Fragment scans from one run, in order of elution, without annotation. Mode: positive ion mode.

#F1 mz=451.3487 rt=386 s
182.1343 | 999 / 200.1466 | 504 / 267.2301 | 370 / 384.2586 | 343 / 86.0652 | 243 / 295.2263 | 220 / 132.0768 | 193 / 313.2379 | 191 / 320.2477 | 161 / 183.1374 | 135

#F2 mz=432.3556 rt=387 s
378.3662 | 999 / 379.3691 | 267 / 396.3767 | 124 / 182.1344 | 110 / 432.3541 | 96 / 111.0889 | 69 / 97.0721 | 63 / 109.0731 | 61 / 83.0539 | 56 / 95.0561 | 48

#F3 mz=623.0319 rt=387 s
623.0316 | 999 / 540.0039 | 861 / 477.9854 | 344 / 558.0153 | 276 / 479.2666 | 260 / 427.1980 | 247 / 569.3369 | 177 / 393.9650 | 175 / 455.9828 | 166 / 475.9911 | 164

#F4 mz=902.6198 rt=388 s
451.3485 | 999 / 452.3519 | 277 / 295.2267 | 143 / 313.2383 | 133 / 433.3375 | 92 / 320.2485 | 72 / 267.2304 | 57 / 182.1343 | 52 / 338.2599 | 51 / 453.3547 | 38

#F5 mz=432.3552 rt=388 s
378.3661 | 999 / 379.3694 | 331 / 182.1342 | 118 / 396.3764 | 104 / 432.3536 | 85 / 97.0719 | 58 / 111.0889 | 55 / 95.0553 | 46 / 109.0731 | 45 / 398.2745 | 42

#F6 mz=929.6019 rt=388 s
926.6003 | 999 / 927.6024 | 546 / 925.6047 | 241 / 890.6246 | 104 / 929.6017 | 103 / 889.6281 | 80 / 473.3313 | 61 / 888.6249 | 56 / 891.6248 | 42 / 360.2430 | 34

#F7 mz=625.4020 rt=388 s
622.0286 | 999 / 623.0313 | 261 / 427.1983 | 153 / 479.2677 | 146 / 540.0036 | 137 / 569.3381 | 89 / 513.2742 | 75 / 511.2585 | 71 / 455.1941 | 64 / 477.9857 | 59

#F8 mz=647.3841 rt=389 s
561.3096 | 999 / 562.3130 | 382 / 629.3737 | 283 / 645.3681 | 265 / 647.3837 | 257 / 630.3769 | 143 / 373.1468 | 88 / 228.1331 | 87 / 563.3169 | 70 / 425.2160 | 57

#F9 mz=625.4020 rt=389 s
622.0288 | 999 / 623.0315 | 258 / 427.1980 | 198 / 479.2678 | 174 / 540.0042 | 149 / 569.3378 | 92 / 371.1337 | 83 / 513.2740 | 79 / 480.2720 | 70 / 428.2012 | 57

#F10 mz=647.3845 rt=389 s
561.3093 | 999 / 562.3124 | 417 / 629.3729 | 273 / 647.3831 | 250 / 645.3688 | 179 / 630.3788 | 152 / 228.1331 | 100 / 373.1471 | 76 / 563.3173 | 72 / 425.2180 | 55

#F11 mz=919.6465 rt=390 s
451.3483 | 999 / 888.6243 | 535 / 452.3524 | 279 / 473.3319 | 177 / 889.6279 | 156 / 295.2272 | 96 / 313.2382 | 87 / 360.2433 | 85 / 433.3376 | 66 / 317.2097 | 57

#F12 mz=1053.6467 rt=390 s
1053.6443 | 999 / 602.3776 | 68 / 1017.6653 | 56 / 196.1155 | 36 / 1018.6722 | 33 / 224.1489 | 27 / 603.3793 | 22 / 1019.6783 | 21 / 210.1311 | 18 / 262.1278 | 17

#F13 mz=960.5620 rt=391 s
958.5631 | 999 / 960.5610 | 999 / 922.5867 | 137 / 473.3320 | 108 / 924.5847 | 92 / 923.5908 | 74 / 210.1317 | 70 / 451.3489 | 61 / 360.2427 | 51 / 925.5860 | 40

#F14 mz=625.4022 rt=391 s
622.0285 | 999 / 623.0319 | 255 / 479.2670 | 146 / 540.0042 | 137 / 427.1985 | 128 / 569.3368 | 78 / 535.3318 | 64 / 511.2583 | 59 / 477.9858 | 57 / 480.2711 | 56

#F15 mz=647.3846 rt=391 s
561.3090 | 999 / 629.3724 | 388 / 562.3122 | 367 / 647.3837 | 287 / 630.3755 | 207 / 645.3688 | 169 / 228.1333 | 158 / 479.2650 | 95 / 373.1453 | 80 / 563.3158 | 69

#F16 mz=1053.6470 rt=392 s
1053.6453 | 999 / 602.3767 | 69 / 1017.6701 | 60 / 196.1153 | 42 / 1018.6713 | 33 / 1019.6718 | 30 / 224.1492 | 29 / 262.1280 | 28 / 210.1323 | 25 / 475.2740 | 22

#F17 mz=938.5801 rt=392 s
451.3486 | 999 / 452.3519 | 285 / 295.2269 | 119 / 313.2378 | 105 / 433.3378 | 81 / 320.2493 | 65 / 453.3546 | 44 / 267.2299 | 42 / 338.2603 | 42 / 182.1344 | 39

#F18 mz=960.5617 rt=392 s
960.5616 | 999 / 958.5638 | 966 / 922.5866 | 135 / 473.3321 | 106 / 924.5862 | 98 / 923.5905 | 71 / 360.2431 | 57 / 210.1317 | 54 / 451.3486 | 45 / 925.5872 | 42

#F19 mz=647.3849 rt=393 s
561.3098 | 999 / 629.3727 | 456 / 562.3126 | 429 / 647.3854 | 316 / 630.3781 | 231 / 228.1331 | 184 / 479.2660 | 128 / 645.4692 | 102 / 373.1472 | 97 / 563.3167 | 80

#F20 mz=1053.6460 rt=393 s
1053.6456 | 999 / 602.3781 | 62 / 1017.6682 | 57 / 210.1315 | 42 / 1018.6713 | 34 / 196.1142 | 31 / 475.2753 | 25 / 262.1276 | 24 / 1019.6724 | 22 / 603.3795 | 17

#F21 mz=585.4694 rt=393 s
585.4696 | 999 / 547.3293 | 101 / 413.2183 | 35 / 548.3329 | 21 / 469.2829 | 19 / 525.3474 | 11 / 414.2227 | 10 / 445.3096 | 9 / 470.2857 | 6 / 357.1563 | 5

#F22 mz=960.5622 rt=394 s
960.5612 | 999 / 958.5627 | 937 / 922.5870 | 125 / 924.5846 | 98 / 473.3315 | 96 / 210.1316 | 78 / 923.5894 | 74 / 925.5870 | 52 / 360.2426 | 47 / 451.3474 | 39

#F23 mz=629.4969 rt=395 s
629.4970 | 999 / 536.3341 | 20 / 480.2712 | 18 / 133.0763 | 17 / 384.1728 | 9 / 592.4009 | 8 / 552.3295 | 8 / 627.4660 | 8 / 496.2694 | 8 / 537.3385 | 7

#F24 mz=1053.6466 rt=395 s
1053.6460 | 999 / 210.1322 | 75 / 602.3776 | 67 / 1017.6666 | 57 / 196.1153 | 48 / 475.2741 | 35 / 1018.6719 | 30 / 262.1275 | 29 / 1019.6738 | 28 / 211.1360 | 23

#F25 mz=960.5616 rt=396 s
958.5629 | 999 / 960.5615 | 996 / 210.1314 | 158 / 922.5842 | 136 / 924.5844 | 102 / 473.3299 | 82 / 923.5905 | 78 / 451.3480 | 68 / 925.5891 | 49 / 360.2429 | 39

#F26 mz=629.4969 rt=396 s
629.4969 | 999 / 629.3732 | 721

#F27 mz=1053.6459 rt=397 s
1053.6449 | 999 / 210.1313 | 248 / 224.1477 | 79 / 211.1347 | 74 / 602.3774 | 72 / 1017.6689 | 61 / 196.1151 | 38 / 1018.6730 | 34 / 262.1263 | 33 / 1051.6819 | 31

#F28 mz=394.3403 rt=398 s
394.3402 | 999 / 134.0717 | 119 / 323.2499 | 26 / 322.2430 | 20 / 135.0748 | 13 / 324.2536 | 5

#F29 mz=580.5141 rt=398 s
133.0612 | 999 / 283.1628 | 951 / 89.0288 | 529 / 177.0919 | 435 / 423.3271 | 197 / 580.5154 | 161 / 284.1656 | 144 / 141.1403 | 137 / 239.1332 | 131 / 195.1037 | 124

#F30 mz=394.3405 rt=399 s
394.3404 | 999 / 134.0717 | 146 / 323.2508 | 31 / 322.2430 | 21 / 135.0750 | 13 / 324.2538 | 6

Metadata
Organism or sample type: Moorena bouillonii
Mass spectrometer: impact HD
Study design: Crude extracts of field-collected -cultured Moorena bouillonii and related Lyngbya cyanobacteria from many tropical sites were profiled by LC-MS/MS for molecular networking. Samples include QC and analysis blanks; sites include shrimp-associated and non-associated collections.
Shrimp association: shrimp
Material: cyanobacterial biomass
Latitude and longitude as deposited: 16.85 N, 112.35 E
Extract: dichloromethane-methanol (2:1)
Setting: Paracel Islands
Title: Moorena bouillonii extracts
Repository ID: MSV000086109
